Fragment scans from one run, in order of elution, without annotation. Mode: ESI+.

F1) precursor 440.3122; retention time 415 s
{"peak_mz": [84.999, 124.012, 149.060, 152.047, 166.063, 203.084, 222.129, 233.103, 236.147, 242.111, 360.316, 361.314, 376.311, 377.314, 378.319, 398.723, 425.290, 440.312], "relInt": [4, 1, 1, 9, 1, 2, 1, 2, 1, 2, 6, 1, 19, 5, 1, 2, 2, 100]}

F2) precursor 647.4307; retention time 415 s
{"peak_mz": [104.080, 132.078, 264.256, 265.259, 280.250, 398.222, 398.726, 407.229, 407.730, 437.240, 502.495, 503.498, 520.504, 521.511, 569.396, 644.451, 645.455, 647.435], "relInt": [34, 16, 40, 8, 14, 25, 11, 16, 9, 8, 43, 17, 45, 14, 14, 100, 49, 6]}

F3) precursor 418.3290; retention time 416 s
{"peak_mz": [90.009, 108.021, 336.317, 337.320, 354.328, 355.332, 356.335], "relInt": [3, 13, 43, 10, 100, 22, 2]}

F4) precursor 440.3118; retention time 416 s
{"peak_mz": [124.013, 125.021, 130.006, 152.047, 153.051, 166.064, 194.097, 222.130, 236.147, 306.229, 360.316, 361.319, 362.296, 376.311, 377.315, 425.287, 426.291, 440.312], "relInt": [1, 1, 1, 9, 1, 2, 2, 1, 2, 1, 6, 2, 2, 19, 5, 2, 1, 100]}

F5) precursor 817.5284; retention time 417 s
{"peak_mz": [107.059, 121.077, 133.078, 135.094, 147.095, 161.112, 175.056, 175.129, 177.071, 217.179, 259.156, 415.220, 433.231, 440.312, 449.302, 465.259, 689.458, 721.481], "relInt": [21, 24, 25, 56, 23, 20, 100, 24, 22, 48, 55, 32, 60, 47, 29, 60, 26, 21]}

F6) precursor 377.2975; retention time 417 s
{"peak_mz": [95.058, 107.060, 109.039, 111.055, 121.076, 123.056, 124.060, 135.058, 137.072, 179.124, 180.127, 193.140, 303.220, 317.273, 321.233, 322.240, 359.286, 377.298], "relInt": [3, 5, 4, 3, 5, 46, 5, 5, 4, 100, 16, 4, 4, 3, 39, 4, 6, 89]}

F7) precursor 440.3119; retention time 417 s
{"peak_mz": [124.013, 125.020, 130.007, 152.047, 153.053, 166.063, 194.097, 222.131, 236.147, 264.180, 306.232, 360.316, 361.319, 362.295, 376.311, 377.315, 425.287, 440.312], "relInt": [2, 2, 1, 10, 1, 2, 2, 1, 2, 1, 1, 7, 1, 1, 19, 5, 2, 100]}

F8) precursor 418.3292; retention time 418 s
{"peak_mz": [90.009, 108.022, 336.317, 337.320, 354.328, 355.332, 356.334], "relInt": [3, 14, 46, 11, 100, 22, 3]}

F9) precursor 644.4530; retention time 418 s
{"peak_mz": [86.068, 104.080, 105.084, 132.079, 133.080, 264.255, 280.252, 339.186, 500.482, 502.495, 503.499, 518.491, 520.507, 521.510, 569.395, 641.418, 642.421, 644.453], "relInt": [1, 40, 2, 14, 2, 5, 2, 1, 1, 7, 2, 1, 6, 3, 1, 3, 2, 100]}

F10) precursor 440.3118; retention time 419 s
{"peak_mz": [124.013, 135.094, 152.046, 166.063, 194.096, 203.084, 233.104, 242.109, 264.179, 306.229, 360.316, 361.319, 362.297, 376.311, 377.315, 421.263, 425.286, 440.312], "relInt": [2, 2, 10, 3, 2, 2, 4, 4, 2, 2, 7, 2, 2, 19, 5, 2, 2, 100]}

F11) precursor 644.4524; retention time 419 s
{"peak_mz": [104.080, 132.079, 133.079, 262.239, 264.256, 265.257, 280.251, 325.205, 339.184, 500.483, 502.493, 503.501, 518.494, 520.506, 521.510, 641.416, 642.420, 644.452], "relInt": [35, 14, 3, 3, 15, 4, 6, 4, 5, 4, 21, 5, 5, 20, 8, 10, 6, 100]}

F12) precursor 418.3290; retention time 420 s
{"peak_mz": [90.009, 108.022, 310.301, 336.317, 337.320, 354.329, 355.331], "relInt": [6, 17, 4, 52, 17, 100, 21]}

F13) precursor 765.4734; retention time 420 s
{"peak_mz": [184.055, 185.057, 339.184, 340.189, 365.198, 396.285, 440.312, 448.278, 449.262, 450.266, 451.273, 681.419, 682.417, 744.423, 747.467, 748.464, 762.432, 765.473], "relInt": [67, 3, 12, 2, 3, 6, 2, 3, 36, 12, 3, 4, 3, 3, 5, 2, 2, 100]}

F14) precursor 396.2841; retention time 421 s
{"peak_mz": [91.026, 137.058, 144.058, 145.081, 164.082, 184.055, 192.119, 220.152, 233.105, 242.112, 311.177, 318.271, 329.195, 332.283, 357.231, 358.236, 381.264, 396.285], "relInt": [3, 8, 21, 5, 4, 6, 4, 3, 5, 7, 7, 4, 4, 14, 97, 12, 4, 100]}

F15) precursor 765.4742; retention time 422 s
{"peak_mz": [184.054, 185.058, 339.185, 447.246, 449.262, 450.267, 485.288, 727.421, 763.444, 765.473], "relInt": [100, 4, 3, 2, 11, 4, 3, 4, 3, 33]}

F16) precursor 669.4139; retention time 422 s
{"peak_mz": [184.055, 337.170, 339.184, 340.188, 341.196, 352.192, 353.201, 354.204, 355.184, 355.209, 357.231, 625.425, 626.425, 641.404, 651.400, 652.403, 667.398, 669.414], "relInt": [2, 1, 27, 5, 1, 1, 31, 8, 1, 1, 1, 2, 1, 1, 2, 2, 3, 100]}

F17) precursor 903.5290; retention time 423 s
{"peak_mz": [184.055, 353.201, 368.041, 387.176, 390.023, 440.317, 527.294, 528.301, 529.306, 538.528, 569.309, 570.327, 669.411, 843.503, 844.513, 900.558, 901.521, 903.529], "relInt": [4, 1, 1, 2, 1, 1, 1, 3, 1, 1, 1, 1, 1, 3, 2, 2, 4, 100]}

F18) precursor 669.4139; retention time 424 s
{"peak_mz": [147.990, 184.054, 339.184, 340.187, 341.194, 353.200, 354.204, 355.182, 355.207, 367.186, 625.422, 626.421, 651.406, 652.405, 667.399, 669.413], "relInt": [1, 1, 23, 5, 1, 35, 8, 1, 1, 1, 2, 1, 4, 1, 3, 100]}

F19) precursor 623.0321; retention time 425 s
{"peak_mz": [289.931, 331.945, 351.952, 393.964, 413.970, 415.968, 455.983, 457.979, 475.989, 477.986, 540.004, 541.004, 558.016, 623.032], "relInt": [3, 9, 7, 16, 8, 10, 12, 4, 17, 27, 75, 9, 24, 100]}

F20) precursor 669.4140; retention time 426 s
{"peak_mz": [337.168, 339.184, 340.188, 341.200, 352.190, 353.200, 354.205, 355.204, 367.185, 560.500, 625.420, 626.427, 651.404, 652.406, 667.399, 669.413], "relInt": [2, 22, 6, 1, 1, 41, 10, 2, 3, 1, 3, 1, 2, 1, 4, 100]}

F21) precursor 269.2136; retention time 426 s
{"peak_mz": [93.042, 105.044, 107.059, 119.061, 121.077, 131.062, 133.078, 145.079, 147.095, 157.080, 159.095, 161.111, 171.097, 173.113, 185.114, 199.132, 213.147, 269.212], "relInt": [37, 63, 35, 90, 42, 40, 42, 62, 99, 48, 100, 40, 44, 55, 35, 46, 80, 86]}

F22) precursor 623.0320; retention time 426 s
{"peak_mz": [289.930, 290.916, 331.944, 351.952, 393.964, 413.970, 415.966, 455.983, 457.978, 475.990, 477.985, 540.004, 541.006, 558.015, 623.032], "relInt": [4, 4, 7, 6, 15, 11, 10, 14, 4, 16, 28, 80, 10, 23, 100]}

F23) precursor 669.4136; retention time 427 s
{"peak_mz": [337.169, 338.173, 339.184, 340.188, 341.197, 351.184, 352.192, 353.200, 354.204, 355.178, 367.181, 560.497, 625.427, 626.422, 651.404, 652.406, 667.398, 669.413], "relInt": [1, 1, 16, 4, 1, 1, 2, 29, 9, 2, 1, 1, 2, 1, 2, 1, 4, 100]}

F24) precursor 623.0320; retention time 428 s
{"peak_mz": [289.932, 291.928, 331.944, 351.952, 393.965, 413.970, 415.966, 455.983, 457.979, 475.990, 477.986, 540.004, 541.006, 558.015, 623.032], "relInt": [4, 4, 8, 5, 14, 9, 8, 13, 3, 14, 25, 75, 9, 22, 100]}

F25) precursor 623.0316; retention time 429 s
{"peak_mz": [289.931, 291.927, 331.944, 351.950, 393.964, 413.972, 415.965, 455.982, 457.983, 475.991, 477.986, 478.984, 540.004, 541.009, 558.016, 623.033], "relInt": [5, 4, 8, 7, 17, 9, 10, 15, 5, 17, 30, 4, 85, 8, 26, 100]}

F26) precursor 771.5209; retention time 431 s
{"peak_mz": [184.055, 185.059, 467.273, 485.284, 486.288, 487.291, 768.591, 769.506, 771.520], "relInt": [36, 2, 2, 61, 21, 4, 2, 2, 100]}

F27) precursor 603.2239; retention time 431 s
{"peak_mz": [482.206, 483.212, 484.187, 488.218, 498.202, 499.209, 500.214, 501.221, 520.208, 525.188, 526.197, 527.205, 528.209, 529.188, 543.203, 544.205, 545.211, 603.223], "relInt": [7, 9, 7, 6, 60, 67, 31, 10, 9, 6, 11, 75, 30, 12, 14, 13, 6, 100]}

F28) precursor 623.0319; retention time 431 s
{"peak_mz": [289.931, 331.945, 351.952, 373.956, 393.965, 413.969, 415.966, 455.983, 457.979, 475.990, 477.985, 540.004, 541.006, 558.015, 559.017, 623.032], "relInt": [5, 9, 6, 4, 17, 11, 10, 15, 4, 16, 28, 81, 9, 26, 4, 100]}

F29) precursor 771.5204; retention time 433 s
{"peak_mz": [184.055, 185.058, 467.272, 485.284, 486.288, 487.290, 753.507, 768.593, 769.504, 769.594, 771.520], "relInt": [96, 5, 5, 100, 30, 5, 3, 5, 5, 2, 75]}

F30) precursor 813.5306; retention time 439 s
{"peak_mz": [175.057, 184.055, 185.057, 467.275, 468.273, 527.296, 528.300, 529.300, 753.507, 754.511, 759.529, 794.600, 810.499, 811.514, 813.531], "relInt": [1, 14, 1, 4, 2, 44, 12, 2, 4, 2, 1, 1, 1, 8, 100]}

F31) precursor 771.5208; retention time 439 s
{"peak_mz": [184.055, 185.059, 485.284, 486.289, 768.592, 769.502, 769.596, 771.520], "relInt": [100, 7, 22, 7, 4, 4, 3, 16]}

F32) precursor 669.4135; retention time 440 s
{"peak_mz": [205.068, 315.146, 337.168, 339.184, 340.187, 341.201, 351.186, 352.194, 353.201, 354.205, 355.178, 355.210, 625.424, 651.402, 652.408, 667.398, 667.515, 669.413], "relInt": [1, 1, 1, 22, 6, 3, 1, 5, 44, 11, 1, 1, 2, 2, 1, 5, 1, 100]}

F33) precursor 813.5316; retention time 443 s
{"peak_mz": [184.055, 185.059, 467.271, 485.279, 499.357, 500.363, 501.365, 509.280, 525.283, 527.295, 528.300, 529.304, 753.508, 754.519, 810.491, 811.509, 813.531], "relInt": [11, 1, 3, 1, 22, 7, 1, 1, 1, 43, 13, 4, 4, 2, 5, 7, 100]}

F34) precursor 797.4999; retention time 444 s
{"peak_mz": [184.055, 185.058, 353.201, 354.204, 465.257, 467.273, 468.277, 469.284, 499.356, 795.482, 797.499], "relInt": [37, 2, 10, 3, 4, 59, 19, 3, 2, 5, 100]}

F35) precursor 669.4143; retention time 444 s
{"peak_mz": [339.184, 340.187, 341.199, 352.191, 353.200, 354.205, 355.211, 651.402, 666.563, 667.397, 669.413], "relInt": [30, 8, 2, 2, 83, 18, 2, 3, 2, 8, 100]}

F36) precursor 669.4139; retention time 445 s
{"peak_mz": [147.991, 184.055, 337.169, 339.184, 340.189, 341.197, 351.183, 352.189, 353.201, 354.205, 355.211, 383.176, 424.313, 625.423, 651.405, 667.398, 667.516, 669.413], "relInt": [2, 1, 2, 28, 7, 2, 3, 2, 54, 15, 3, 1, 1, 2, 3, 8, 2, 100]}

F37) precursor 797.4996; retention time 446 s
{"peak_mz": [104.081, 184.055, 185.058, 353.201, 410.302, 424.316, 465.257, 466.258, 467.274, 468.278, 795.485, 797.499], "relInt": [3, 100, 6, 5, 7, 8, 14, 4, 19, 7, 18, 39]}

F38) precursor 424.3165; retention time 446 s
{"peak_mz": [109.024, 136.050, 137.055, 150.067, 178.101, 206.135, 207.138, 220.151, 248.184, 276.218, 290.233, 346.300, 360.315, 361.319, 409.292, 410.296, 422.299, 424.316], "relInt": [1, 7, 1, 5, 2, 2, 1, 4, 1, 1, 1, 2, 14, 3, 2, 1, 1, 100]}

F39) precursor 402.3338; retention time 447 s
{"peak_mz": [108.022, 338.333, 339.336, 340.338], "relInt": [11, 100, 20, 3]}

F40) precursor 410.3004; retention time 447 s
{"peak_mz": [105.042, 123.042, 136.050, 150.068, 169.049, 173.075, 184.053, 192.121, 248.184, 276.212, 344.282, 346.300, 347.303, 395.272, 396.280, 408.190, 408.285, 410.300], "relInt": [2, 2, 20, 2, 2, 2, 2, 2, 2, 2, 3, 16, 2, 3, 2, 3, 7, 100]}

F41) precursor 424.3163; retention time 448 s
{"peak_mz": [109.024, 136.050, 148.051, 150.067, 164.082, 178.101, 206.134, 220.152, 248.183, 290.233, 325.195, 346.301, 358.301, 360.315, 361.318, 409.291, 422.300, 424.316], "relInt": [1, 6, 1, 5, 1, 3, 2, 4, 1, 2, 1, 2, 1, 15, 3, 2, 5, 100]}

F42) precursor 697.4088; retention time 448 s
{"peak_mz": [353.200, 354.204, 355.206, 367.180, 368.184, 369.187, 697.409], "relInt": [71, 16, 2, 92, 22, 3, 100]}

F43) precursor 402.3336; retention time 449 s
{"peak_mz": [108.021, 338.332, 339.337, 340.339], "relInt": [10, 100, 21, 2]}

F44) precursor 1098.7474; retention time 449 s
{"peak_mz": [347.184, 353.201, 354.208, 367.178, 397.193, 422.301, 424.317, 425.319, 426.318, 669.412, 697.410, 698.411, 699.415, 700.423, 701.428, 727.416, 728.427, 769.448], "relInt": [5, 11, 4, 8, 4, 8, 100, 22, 5, 5, 95, 40, 13, 6, 6, 9, 6, 5]}

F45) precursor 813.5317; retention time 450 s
{"peak_mz": [184.055, 467.273, 468.277, 527.295, 528.299, 529.303, 753.508, 810.489, 811.508, 813.531], "relInt": [8, 7, 2, 100, 36, 6, 4, 4, 4, 94]}

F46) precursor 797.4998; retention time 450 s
{"peak_mz": [184.055, 185.059, 319.214, 353.199, 354.203, 465.257, 466.264, 467.273, 468.277, 469.278, 478.324, 795.484, 797.498], "relInt": [61, 3, 2, 13, 3, 7, 2, 100, 33, 5, 2, 12, 64]}

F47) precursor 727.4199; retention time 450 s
{"peak_mz": [184.056, 337.167, 338.172, 339.183, 351.185, 352.189, 353.200, 354.203, 397.192, 398.195, 399.205, 411.208, 412.211, 667.391, 669.409, 725.399, 727.420], "relInt": [3, 4, 2, 1, 8, 2, 12, 3, 60, 15, 5, 9, 2, 1, 1, 2, 100]}

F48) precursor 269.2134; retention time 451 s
{"peak_mz": [105.044, 107.058, 119.060, 121.075, 131.062, 133.078, 143.064, 145.079, 147.094, 157.081, 159.096, 161.112, 171.097, 173.112, 187.129, 199.131, 213.148, 269.213], "relInt": [50, 33, 59, 34, 33, 39, 42, 81, 66, 42, 71, 38, 54, 48, 32, 48, 100, 96]}

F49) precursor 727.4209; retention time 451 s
{"peak_mz": [184.053, 337.168, 338.173, 351.185, 352.187, 353.201, 354.203, 397.192, 398.197, 399.207, 400.208, 411.207, 669.411, 725.412, 727.421], "relInt": [3, 6, 2, 16, 3, 16, 4, 87, 17, 10, 2, 3, 2, 2, 100]}

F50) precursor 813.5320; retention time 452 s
{"peak_mz": [184.055, 467.274, 468.276, 527.296, 528.301, 529.303, 753.506, 810.491, 811.514, 813.531], "relInt": [14, 6, 2, 86, 32, 7, 4, 5, 8, 100]}

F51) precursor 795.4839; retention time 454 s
{"peak_mz": [184.055, 185.058, 353.201, 354.206, 393.196, 465.257, 466.260, 467.271, 468.276, 795.484], "relInt": [100, 6, 8, 2, 2, 59, 19, 12, 4, 43]}

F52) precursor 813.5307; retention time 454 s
{"peak_mz": [184.054, 467.271, 527.296, 528.299, 529.299, 753.510, 754.513, 810.489, 811.514, 813.531], "relInt": [7, 4, 59, 20, 4, 3, 2, 4, 3, 100]}

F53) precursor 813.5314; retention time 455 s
{"peak_mz": [184.054, 467.274, 468.275, 527.295, 528.299, 529.301, 753.505, 811.511, 813.531], "relInt": [6, 4, 1, 61, 20, 4, 2, 3, 100]}

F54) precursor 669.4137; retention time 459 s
{"peak_mz": [339.184, 340.188, 353.200, 354.205, 355.208, 356.187, 667.399, 669.414], "relInt": [33, 9, 100, 24, 3, 4, 5, 97]}

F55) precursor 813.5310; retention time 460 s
{"peak_mz": [184.055, 467.273, 527.296, 528.300, 529.303, 753.509, 811.517, 813.532], "relInt": [1, 3, 56, 19, 4, 1, 2, 100]}

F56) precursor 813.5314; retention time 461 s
{"peak_mz": [467.272, 468.276, 527.296, 528.300, 529.303, 753.510, 813.531], "relInt": [4, 1, 58, 18, 4, 1, 100]}

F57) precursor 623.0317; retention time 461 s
{"peak_mz": [289.932, 331.944, 339.183, 351.951, 393.963, 413.971, 415.967, 455.982, 457.978, 475.990, 477.985, 540.004, 541.007, 558.015, 623.032], "relInt": [4, 7, 5, 5, 16, 10, 10, 15, 4, 17, 28, 78, 10, 25, 100]}

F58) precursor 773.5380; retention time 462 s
{"peak_mz": [121.077, 133.077, 135.094, 147.095, 151.054, 159.095, 161.112, 173.113, 175.056, 184.055, 185.058, 217.179, 403.258, 421.267, 486.292, 677.496, 770.607, 771.515], "relInt": [5, 5, 12, 7, 6, 6, 6, 6, 8, 100, 11, 5, 5, 8, 6, 7, 7, 7]}

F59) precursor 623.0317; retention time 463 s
{"peak_mz": [289.931, 331.944, 339.185, 351.951, 393.964, 413.971, 415.966, 455.984, 457.979, 475.990, 477.984, 540.004, 541.007, 558.015, 623.032], "relInt": [5, 6, 4, 5, 13, 10, 10, 14, 4, 16, 30, 71, 8, 23, 100]}

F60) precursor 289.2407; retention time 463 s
{"peak_mz": [93.041, 95.058, 105.044, 107.059, 109.075, 119.061, 121.077, 123.093, 133.078, 135.093, 145.079, 147.095, 149.110, 159.095, 161.111, 163.127, 173.111, 213.147], "relInt": [67, 100, 36, 65, 88, 78, 69, 46, 45, 38, 42, 68, 63, 42, 60, 40, 35, 37]}

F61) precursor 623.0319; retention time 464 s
{"peak_mz": [289.931, 331.944, 351.951, 393.963, 413.971, 415.967, 455.983, 457.979, 475.989, 477.985, 540.004, 541.005, 558.016, 623.032], "relInt": [5, 8, 6, 15, 10, 11, 15, 5, 17, 32, 78, 10, 25, 100]}

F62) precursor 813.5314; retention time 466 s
{"peak_mz": [184.055, 467.273, 509.285, 510.286, 527.296, 528.299, 529.301, 795.523, 811.513, 813.532], "relInt": [6, 6, 8, 2, 100, 34, 6, 3, 3, 77]}

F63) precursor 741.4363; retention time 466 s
{"peak_mz": [175.056, 184.055, 185.059, 351.184, 353.200, 354.204, 411.208, 412.211, 681.412, 741.435], "relInt": [4, 100, 4, 3, 25, 6, 44, 13, 2, 47]}

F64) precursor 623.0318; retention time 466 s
{"peak_mz": [289.932, 331.945, 351.950, 353.945, 373.956, 393.963, 413.971, 415.967, 455.983, 457.977, 475.990, 477.985, 540.004, 541.006, 558.015, 623.032], "relInt": [4, 6, 6, 4, 4, 14, 9, 9, 16, 4, 15, 28, 74, 8, 25, 100]}

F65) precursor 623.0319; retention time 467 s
{"peak_mz": [269.922, 289.932, 290.916, 331.945, 351.951, 353.948, 373.957, 393.965, 413.970, 415.968, 455.983, 457.979, 475.990, 477.986, 540.004, 541.006, 558.015, 623.032], "relInt": [5, 7, 4, 11, 7, 4, 4, 22, 13, 11, 15, 5, 22, 33, 91, 10, 26, 100]}

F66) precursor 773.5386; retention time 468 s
{"peak_mz": [107.058, 109.075, 121.076, 135.094, 147.096, 161.112, 175.128, 184.054, 185.058, 201.147, 217.179, 389.240, 473.303, 677.489, 737.517, 755.525, 770.603, 771.514], "relInt": [3, 4, 5, 8, 5, 6, 5, 100, 11, 4, 4, 6, 7, 5, 4, 3, 6, 4]}

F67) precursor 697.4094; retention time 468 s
{"peak_mz": [184.056, 337.172, 339.183, 341.202, 353.201, 354.204, 355.189, 367.181, 368.182, 369.198, 381.202, 385.232, 639.398, 655.401, 656.418, 695.398, 695.495, 697.410], "relInt": [1, 1, 1, 1, 12, 5, 1, 20, 5, 2, 1, 1, 1, 1, 1, 3, 1, 100]}

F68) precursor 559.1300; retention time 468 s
{"peak_mz": [105.044, 135.092, 183.081, 184.051, 225.049, 226.932, 227.021, 284.206, 304.211, 357.058, 361.198, 503.373, 555.345, 556.354, 557.353, 559.131], "relInt": [7, 4, 4, 4, 7, 4, 4, 4, 4, 5, 4, 4, 4, 32, 12, 100]}

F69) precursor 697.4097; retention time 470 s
{"peak_mz": [184.054, 339.187, 340.184, 353.201, 354.205, 355.184, 361.261, 367.179, 368.184, 369.196, 371.179, 381.194, 399.209, 638.389, 639.397, 694.547, 695.398, 697.409], "relInt": [54, 9, 4, 35, 7, 8, 5, 53, 8, 6, 4, 6, 8, 5, 6, 6, 14, 100]}

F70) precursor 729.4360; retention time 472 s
{"peak_mz": [184.054, 321.306, 339.185, 353.201, 354.203, 399.208, 400.210, 401.215, 669.412, 726.594, 727.419, 729.436], "relInt": [10, 2, 3, 24, 6, 65, 17, 3, 2, 2, 2, 100]}

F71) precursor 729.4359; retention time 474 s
{"peak_mz": [184.055, 339.184, 353.200, 354.204, 399.208, 400.210, 401.214, 729.436], "relInt": [4, 5, 28, 6, 84, 20, 3, 100]}

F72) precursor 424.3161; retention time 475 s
{"peak_mz": [135.092, 137.060, 179.129, 184.054, 189.107, 197.112, 215.086, 360.317, 361.200, 422.303, 424.315], "relInt": [5, 8, 6, 9, 5, 4, 5, 10, 9, 6, 100]}

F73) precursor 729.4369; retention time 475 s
{"peak_mz": [175.058, 184.054, 321.305, 325.264, 339.184, 353.201, 354.203, 355.207, 397.192, 399.208, 400.212, 401.216, 669.414, 727.415, 729.436], "relInt": [2, 18, 3, 3, 8, 33, 7, 2, 2, 90, 22, 5, 2, 4, 100]}

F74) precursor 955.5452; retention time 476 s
{"peak_mz": [184.053, 517.277, 625.425, 679.333, 680.336, 681.339, 793.492, 794.488, 955.545], "relInt": [1, 1, 1, 9, 3, 1, 2, 1, 100]}

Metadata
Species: Sarcophyton glaucum
Acquired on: maXis
Sample: latitude and longitude as deposited: 7.70 N, 134.56 E; extract: dichloromethane-methanol (1:1); material: soft coral crude extract; method: C18 reverse phase, ESI positive, maXis; strain: S. glaucum clade F
Data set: Sarcophyton coral samples from Palau
MassIVE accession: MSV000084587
